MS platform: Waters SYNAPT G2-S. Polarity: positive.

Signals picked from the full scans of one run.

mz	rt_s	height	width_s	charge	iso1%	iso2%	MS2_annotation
173.044	79	2.1e3	21	-	-	-
153.067	82	7.9e4	16	1	8	-
114.067	82	3.9e4	16	1	5	-
261.098	82	1.1e4	16	1	11	-
173.079	82	3.2e3	16	-	-	-
330.059	82	2.2e3	12	-	-	-
182.068	87	1.3e4	12	-	-	-
168.063	87	7.8e3	15	-	-	-
144.066	87	7.2e3	15	-	-	-
166.050	87	4.7e3	15	-	-	-
276.144	91	2.3e4	16	1	12	-
239.101	91	9.2e3	16	-	-	-
343.064	91	8.1e3	16	-	-	-
257.113	91	6.9e3	16	-	-	-
260.150	94	4.6e4	15	-	-	-
218.139	94	2.3e4	15	-	-	-
203.082	94	1.0e4	15	-	-	-
407.115	94	8.8e3	12	-	-	-
221.092	94	6.5e3	15	-	-	-
175.087	94	5.5e3	15	-	-	-
379.086	94	3.2e3	20	-	-	-
137.046	94	2.6e3	36	-	-	-
145.050	94	2.5e3	15	-	-	-
158.061	94	2.1e3	25	-	-	-
183.052	99	1.0e5	12	-	-	-
154.050	99	4.1e4	16	-	-	-
155.056	99	9.5e3	12	-	-	-
357.104	99	5.1e3	23	1	24	-
384.114	99	4.9e3	28	-	-	-
252.073	99	4.8e3	36	-	-	-
167.057	102	2.4e5	13	-	-	-
262.165	102	4.0e4	17	-	-	-
256.118	102	1.7e4	12	-	-	-
110.035	102	1.6e4	17	-	-	-
152.032	102	9.3e3	17	-	-	-
150.092	102	6.0e3	17	-	-	-
178.123	102	2.4e3	32	-	-	-
244.062	102	1.9e3	25	-	-	-
120.082	107	1.2e5	17	1	8	-	C8H10N+
231.084	107	5.0e4	13	-	-	-
166.086	107	1.9e4	17	-	-	-
182.079	107	1.7e4	24	-	-	-
118.087	107	1.5e4	17	-	-	-
103.055	107	1.3e4	20	-	-	-
245.063	107	1.2e4	13	-	-	-
230.102	107	7.7e3	32	-	-	-
169.097	107	7.3e3	17	-	-	-
204.087	107	6.5e3	17	-	-	-
253.117	107	6.3e3	25	-	-	-
288.144	107	6.1e3	12	-	-	-
138.092	107	4.8e3	17	-	-	-
163.087	107	4.3e3	25	-	-	-
240.102	107	4.2e3	17	-	-	-
192.066	107	3.7e3	17	-	-	-
168.102	107	3.6e3	17	-	-	-
384.187	107	3.2e3	28	-	-	-
166.050	107	3.1e3	17	-	-	-
165.066	107	2.9e3	12	-	-	-
201.075	107	2.9e3	25	-	-	-
310.128	107	2.3e3	28	-	-	-
311.124	107	2.1e3	36	-	-	-
233.091	107	2.0e3	20	-	-	-
137.071	107	1.9e3	12	-	-	-
290.160	111	2.1e5	13	1	12	-
242.100	111	2.2e4	17	-	-	-
227.103	111	1.7e4	20	-	-	-
279.134	111	1.5e4	13	-	-	-
129.055	111	1.3e4	20	-	-	-
170.081	111	1.2e4	13	-	-	-
181.093	111	1.0e4	17	-	-	-
217.105	111	1.0e4	13	-	-	-
274.165	111	9.7e3	24	-	-	-
150.055	111	9.4e3	17	-	-	-
121.029	111	9.1e3	17	-	-	-
184.097	111	8.1e3	17	-	-	-
148.113	111	7.6e3	17	-	-	-
240.123	111	7.2e3	17	-	-	-
213.075	111	6.6e3	20	-	-	-
116.071	111	6.6e3	17	-	-	-
224.092	111	5.9e3	17	-	-	-
194.118	111	5.7e3	20	-	-	-
199.022	111	5.2e3	25	-	-	-
124.076	111	5.1e3	17	-	-	-
209.092	111	5.0e3	17	-	-	-
192.102	111	4.9e3	25	-	-	-
164.107	111	4.6e3	16	-	-	-
180.103	111	4.5e3	33	-	-	-
107.050	111	4.1e3	17	-	-	-
381.079	111	4.0e3	16	-	-	-
236.092	111	3.7e3	37	-	-	-
148.076	111	3.6e3	29	-	-	-
254.139	111	3.6e3	12	-	-	-
180.065	111	3.2e3	34	-	-	-
178.087	111	3.0e3	32	-	-	-
212.092	111	2.9e3	29	-	-	-
264.087	111	2.6e3	16	-	-	-
262.107	111	2.5e3	25	-	-	-
177.067	111	2.4e3	20	-	-	-
196.061	111	2.4e3	21	-	-	-
135.044	111	2.0e3	29	-	-	-
181.072	115	1.4e6	12	-	-	-
207.111	115	1.2e5	20	-	-	-
197.067	115	2.4e4	29	-	-	-	C7H9N4O3+
201.124	115	2.0e4	16	-	-	-
195.113	115	1.7e4	16	-	-	-
314.160	115	1.4e4	16	-	-	-
130.050	115	1.1e4	25	-	-	-
174.091	115	7.5e3	29	-	-	-
238.108	115	5.4e3	24	-	-	-
132.045	115	5.3e3	29	-	-	-
172.097	115	5.3e3	12	-	-	-
229.119	115	5.1e3	20	-	-	-
126.056	115	4.7e3	20	-	-	-
267.133	115	4.6e3	25	-	-	-
152.107	115	4.3e3	24	-	-	-
259.079	115	4.3e3	29	-	-	-
122.026	115	4.1e3	24	-	-	-
269.112	115	3.9e3	24	-	-	-
250.108	115	3.8e3	20	-	-	-
110.072	115	3.5e3	20	-	-	-
326.160	115	3.5e3	29	-	-	-
156.078	115	3.5e3	25	-	-	-
155.070	115	3.2e3	16	-	-	-
224.128	115	3.1e3	24	-	-	-
225.124	115	2.6e3	45	-	-	-
274.092	115	2.5e3	25	-	-	-
222.113	115	2.5e3	37	-	-	-
154.087	115	2.4e3	37	-	-	-
244.097	115	2.3e3	34	-	-	-
234.077	115	2.3e3	25	-	-	-
206.118	115	1.9e3	24	-	-	-
187.109	115	1.9e3	62	-	-	-
188.071	119	6.9e5	17	-	-	-
146.061	119	3.0e5	17	1	8	-
316.176	119	9.6e4	12	-	-	-
118.066	119	8.0e4	12	-	-	-
399.126	119	5.7e4	17	-	-	-
205.097	119	5.5e4	17	-	-	-
151.039	119	4.1e4	12	-	-	-
302.196	119	3.2e4	17	-	-	-
132.102	119	2.5e4	17	-	-	-
344.207	119	2.4e4	17	-	-	-
132.081	119	1.5e4	29	-	-	-
245.099	119	9.0e3	12	-	-	-
196.096	119	8.9e3	20	-	-	-
190.087	119	8.2e3	17	-	-	-
286.140	119	7.2e3	12	-	-	-
160.076	119	7.2e3	17	-	-	-
130.066	119	7.1e3	17	-	-	-
197.093	119	6.4e3	20	-	-	-
281.150	119	6.2e3	17	-	-	-
213.124	119	5.8e3	17	-	-	-
211.108	119	5.7e3	37	-	-	-
123.044	119	5.6e3	25	-	-	-
277.117	119	5.6e3	17	-	-	-
165.092	119	5.4e3	12	-	-	-
215.089	119	5.1e3	34	-	-	-
171.064	119	4.6e3	29	-	-	-
198.113	119	4.4e3	20	-	-	-
218.081	119	4.1e3	25	-	-	-
255.084	119	3.8e3	20	-	-	-
183.114	119	3.6e3	37	-	-	-
117.071	119	3.6e3	20	-	-	-
167.070	119	3.6e3	20	-	-	-
223.059	119	3.5e3	25	-	-	-
153.055	119	3.5e3	25	-	-	-
128.071	119	3.2e3	16	-	-	-
246.076	119	3.0e3	20	-	-	-
253.068	119	2.8e3	25	-	-	-
225.075	119	2.4e3	54	-	-	-
125.060	119	2.3e3	24	-	-	-
232.097	119	2.3e3	29	-	-	-
223.109	119	2.3e3	29	-	-	-
164.036	119	2.2e3	29	-	-	-
234.113	119	2.2e3	29	-	-	-
216.102	119	2.1e3	44	-	-	-
236.128	119	2.1e3	20	-	-	-
182.118	119	2.0e3	34	-	-	-
199.096	119	2.0e3	20	-	-	-
299.109	119	1.9e3	20	-	-	-
264.123	119	1.9e3	24	-	-	-
237.124	119	1.9e3	37	-	-	-
179.083	119	1.8e3	20	-	-	-
147.045	123	1.7e5	16	-	-	-	C9H7O2+
190.050	123	1.2e5	25	-	-	-
211.058	123	9.7e4	16	-	-	-
162.055	123	4.5e4	16	-	-	-
333.115	123	4.1e4	24	-	-	-
281.113	123	3.7e4	17	1	15	-
235.108	123	1.6e4	16	-	-	-
209.129	123	1.5e4	20	-	-	-
261.124	123	1.4e4	25	-	-	-
395.094	123	1.2e4	16	-	-	-
127.040	123	8.6e3	20	-	-	-
137.060	123	6.8e3	29	-	-	-
241.105	123	6.4e3	25	-	-	-
269.150	123	5.8e3	20	-	-	-
204.067	123	5.3e3	16	-	-	-
164.071	123	5.2e3	20	-	-	-
210.113	123	4.8e3	29	-	-	-
258.113	123	4.2e3	24	-	-	-
259.113	123	4.1e3	20	-	-	-
165.055	123	4.1e3	29	-	-	-
222.076	123	3.5e3	37	-	-	-
206.081	123	3.4e3	29	-	-	-
134.061	123	3.3e3	24	-	-	-
194.081	123	3.1e3	34	-	-	-
121.065	123	2.9e3	20	-	-	-
252.123	123	2.8e3	24	-	-	-
197.080	123	2.8e3	25	-	-	-
151.076	123	2.8e3	45	-	-	-
210.075	123	2.6e3	34	-	-	-
246.112	123	2.2e3	41	-	-	-
123.081	123	2.2e3	25	-	-	-
286.109	123	2.1e3	24	-	-	-
304.119	123	1.8e3	20	-	-	-
295.129	127	4.6e4	25	-	-	-
176.071	127	2.6e4	17	-	-	-
288.181	127	1.8e4	12	-	-	-
197.129	127	1.5e4	17	-	-	-
217.097	127	9.7e3	17	-	-	-
263.103	127	7.8e3	29	-	-	-
239.089	127	7.6e3	20	-	-	-
149.060	127	7.3e3	25	-	-	-
208.097	127	6.3e3	29	-	-	-
195.064	127	4.3e3	29	-	-	-
327.141	127	3.8e3	20	-	-	-
325.126	127	3.2e3	41	-	-	-
156.102	127	2.8e3	29	-	-	-
211.095	127	2.5e3	36	-	-	-
278.102	127	2.4e3	62	-	-	-
204.102	127	2.3e3	54	-	-	-
391.159	127	2.3e3	20	-	-	-
191.107	127	2.3e3	17	-	-	-
340.175	131	4.0e4	20	1	20	-
119.050	131	1.5e4	32	-	-	-
385.146	131	8.8e3	24	-	-	-
251.091	131	8.7e3	17	-	-	-
229.156	131	7.7e3	22	-	-	-
179.070	131	6.2e3	20	-	-	-
235.058	131	3.9e3	22	-	-	-
276.085	131	3.8e3	29	-	-	-
257.100	131	3.2e3	37	-	-	-
227.126	131	3.1e3	41	-	-	-
308.149	131	2.7e3	37	-	-	-
227.089	131	2.7e3	17	-	-	-
130.050	136	6.7e5	13	1	5	-
265.118	136	4.2e5	13	-	-	-	C13H16N2O4 [M+H]+
248.092	136	1.2e5	13	-	-	-
129.067	136	8.7e4	13	-	-	-
136.076	136	8.6e4	13	-	-	-
247.108	136	6.6e4	13	-	-	-
266.138	136	5.2e4	22	-	-	-
147.077	136	5.0e4	13	-	-	-
243.134	136	3.1e4	17	-	-	-
219.113	136	2.2e4	17	-	-	-
220.097	136	1.6e4	13	-	-	-
220.061	136	1.3e4	32	-	-	-
102.056	136	9.4e3	17	-	-	-
207.065	136	6.0e3	17	-	-	-
401.141	136	5.8e3	20	-	-	-
263.139	136	4.9e3	25	-	-	-
231.113	136	4.4e3	17	-	-	-
175.087	136	4.0e3	44	-	-	-
174.056	136	3.2e3	29	-	-	-
202.086	136	3.1e3	29	-	-	-
287.100	139	9.9e5	17	-	-	-
177.055	139	5.9e4	17	1	10	-
330.191	139	2.9e4	13	-	-	-
145.029	139	2.8e4	17	-	-	-
344.207	139	1.4e4	20	-	-	-
274.069	139	1.2e4	25	-	-	-
284.092	139	1.1e4	13	-	-	-
397.110	139	1.0e4	17	-	-	-
117.034	139	6.6e3	24	-	-	-
346.222	139	4.1e3	17	-	-	-
181.098	139	2.8e3	20	-	-	-
293.100	139	2.3e3	24	-	-	-
147.045	144	7.3e4	15	-	-	-
225.110	144	6.6e4	12	-	-	-
316.121	144	2.0e4	29	-	-	-
391.099	144	1.7e4	20	-	-	-
130.066	144	1.7e4	20	-	-	-
164.071	144	1.3e4	12	-	-	-
223.058	144	1.3e4	20	-	-	-
342.191	144	1.2e4	15	1	20	-
244.058	144	1.1e4	25	-	-	-
229.105	144	9.8e3	15	-	-	-
267.122	144	8.1e3	20	-	-	-
237.074	144	7.9e3	20	-	-	-
223.094	144	7.8e3	15	-	-	-
326.196	144	7.8e3	25	-	-	-
105.070	144	6.9e3	15	-	-	-
423.162	144	5.7e3	20	-	-	-
221.079	144	5.1e3	29	-	-	-
278.141	144	4.9e3	15	-	-	-
254.137	144	4.9e3	17	-	-	-
152.071	144	4.2e3	66	-	-	-
209.116	144	4.0e3	32	-	-	-
311.146	144	3.5e3	37	-	-	-
328.117	144	2.5e3	20	-	-	-
263.090	144	2.4e3	25	-	-	-
253.106	144	2.3e3	20	-	-	-
183.101	144	2.2e3	49	-	-	-
249.074	144	2.2e3	20	-	-	-
381.115	144	2.0e3	33	-	-	-
209.080	144	2.0e3	49	-	-	-
247.058	144	1.9e3	49	-	-	-
283.115	148	4.4e4	20	-	-	-
162.055	148	1.6e4	12	-	-	-
425.178	148	1.1e4	17	1	22	-
146.061	148	8.2e3	17	-	-	-
207.100	148	5.8e3	20	-	-	-
350.087	148	2.7e3	17	-	-	-
305.099	148	2.1e3	20	-	-	-
293.136	148	1.9e3	29	-	-	-
302.196	151	6.4e4	15	1	15	-
292.158	151	4.4e4	12	-	-	-
239.089	151	1.1e4	15	-	-	-
316.212	151	9.3e3	20	-	-	-
195.113	151	8.1e3	17	-	-	-
269.136	151	3.7e3	33	-	-	-
161.060	151	3.1e3	15	-	-	-
263.125	151	2.5e3	29	-	-	-
309.131	151	2.1e3	40	-	-	-
277.105	151	2.0e3	62	-	-	-
205.123	151	1.9e3	29	-	-	-
369.152	156	7.9e4	17	-	-	-
274.105	156	8.1e3	17	-	-	-
190.087	156	5.2e3	20	-	-	-
235.096	156	3.6e3	25	-	-	-
193.121	156	3.3e3	20	-	-	-
135.117	156	3.2e3	17	-	-	-
135.045	156	2.9e3	13	-	-	-
107.086	156	2.7e3	29	-	-	-
249.111	156	2.4e3	42	-	-	-
168.102	156	1.8e3	21	-	-	-
211.144	160	3.5e4	25	-	-	-
288.084	160	3.4e4	28	-	-	-
241.105	160	3.1e4	28	-	-	-
130.050	160	2.5e4	13	-	-	-
193.050	160	1.8e4	24	-	-	-
266.102	160	1.1e4	28	-	-	-
119.086	160	3.0e3	32	-	-	-
137.097	160	2.6e3	17	-	-	-
232.986	164	3.8e4	13	-	-	-
237.073	164	3.1e4	17	1	8	-
226.969	164	1.7e4	13	-	-	-
328.212	164	1.2e4	17	1	19	-
167.107	164	5.7e3	17	-	-	-
179.071	164	4.8e3	17	-	-	-
149.097	164	4.2e3	42	-	-	-
133.065	164	3.1e3	17	-	-	-
206.079	168	1.2e4	17	-	-	-
151.076	168	6.7e3	17	-	-	-
193.086	168	6.5e3	17	-	-	-
109.065	168	6.3e3	17	-	-	-
197.081	168	3.5e3	28	-	-	-
387.126	168	3.5e3	17	-	-	-
191.070	173	6.6e3	15	-	-	-
194.080	173	4.3e3	20	-	-	-
483.147	173	3.8e3	17	-	-	-
305.186	173	2.1e3	20	-	-	-
279.132	176	2.0e5	17	-	-	-
257.150	176	1.7e5	25	-	-	-
344.207	176	4.3e4	17	1	18	-
272.186	176	3.2e4	12	1	16	-
208.095	176	2.2e4	20	-	-	-
240.123	176	2.0e4	28	-	-	-
130.051	176	1.8e4	17	-	-	-
147.078	176	7.6e3	17	-	-	-
137.060	176	7.1e3	28	-	-	-
111.081	176	4.7e3	32	-	-	-
207.065	176	4.5e3	17	-	-	-
262.106	176	4.1e3	25	-	-	-
281.137	176	3.7e3	25	-	-	-
276.122	176	2.7e3	28	-	-	-
307.116	176	2.4e3	20	-	-	-
175.148	176	2.0e3	24	-	-	-
239.089	180	3.1e4	20	-	-	-
177.055	180	2.3e4	15	-	-	-
164.071	180	2.2e4	20	-	-	-
163.039	180	1.8e4	25	-	-	-
321.149	180	1.5e4	17	-	-	-
193.050	180	9.8e3	15	-	-	-
399.126	180	6.4e3	25	1	15	-
217.159	180	4.5e3	25	-	-	-
225.110	180	4.2e3	15	-	-	-
311.146	180	4.0e3	28	-	-	-
163.076	180	3.4e3	20	-	-	-
149.060	180	3.0e3	15	-	-	-
265.141	180	2.8e3	20	1	22	-
255.121	180	2.6e3	15	-	-	-
227.125	180	2.4e3	20	-	-	-
361.147	184	4.6e3	28	-	-	-
265.105	184	3.4e3	45	-	-	-
302.141	184	2.4e3	15	-	-	-
152.071	188	1.8e4	16	-	-	-
191.070	188	1.1e4	16	-	-	-	C11H11O3+
267.121	188	5.9e3	16	1	14	-
